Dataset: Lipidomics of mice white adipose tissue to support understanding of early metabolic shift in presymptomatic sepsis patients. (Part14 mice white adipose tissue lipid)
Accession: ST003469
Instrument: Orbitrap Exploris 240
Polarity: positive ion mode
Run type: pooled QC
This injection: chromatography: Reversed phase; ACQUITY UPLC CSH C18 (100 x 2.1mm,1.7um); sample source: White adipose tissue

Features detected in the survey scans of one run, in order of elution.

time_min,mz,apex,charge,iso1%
5.88,627.148,1.6e6,-,-
5.88,627.161,1.2e6,-,-
5.88,359.029,6.3e5,-,-
5.89,628.145,1.1e6,-,-
5.89,429.089,8.7e5,-,-
5.90,832.294,2.2e6,1,83
5.90,742.196,1.4e6,-,-
5.90,570.545,1.3e6,1,42
5.90,743.194,1.3e6,1,37
5.91,519.439,5.0e6,1,34
5.91,479.446,3.4e6,1,39
5.91,542.515,1.2e6,1,37
5.91,662.513,8.8e5,1,41
5.91,556.531,7.0e5,1,36
5.93,792.552,1.1e6,1,60
5.93,517.902,8.6e5,2,60
5.94,752.560,7.3e5,1,38
5.95,670.508,1.3e6,1,42
5.96,804.226,3.9e6,1,76
5.96,745.154,3.7e6,-,-
5.96,818.242,3.4e6,-,-
5.96,746.154,3.1e6,1,73
5.96,819.242,2.9e6,1,74
5.96,767.135,2.0e6,1,79
5.96,927.251,1.7e6,1,87
5.96,789.199,6.3e5,-,-
5.98,783.110,4.1e6,1,68
5.99,672.241,4.5e6,1,46
5.99,577.127,2.6e6,1,51
6.00,698.274,1.7e6,1,65
6.00,1001.269,1.2e6,1,79
6.00,1000.268,1.1e6,-,-
6.01,764.556,1.5e6,1,40
6.03,972.164,3.4e6,1,88
6.03,1000.194,1.2e6,1,80
6.04,1028.226,1.7e6,1,97
6.04,646.505,9.4e5,-,-
6.04,702.569,6.2e5,1,57
6.05,744.260,2.6e6,1,66
6.05,723.143,2.5e6,1,63
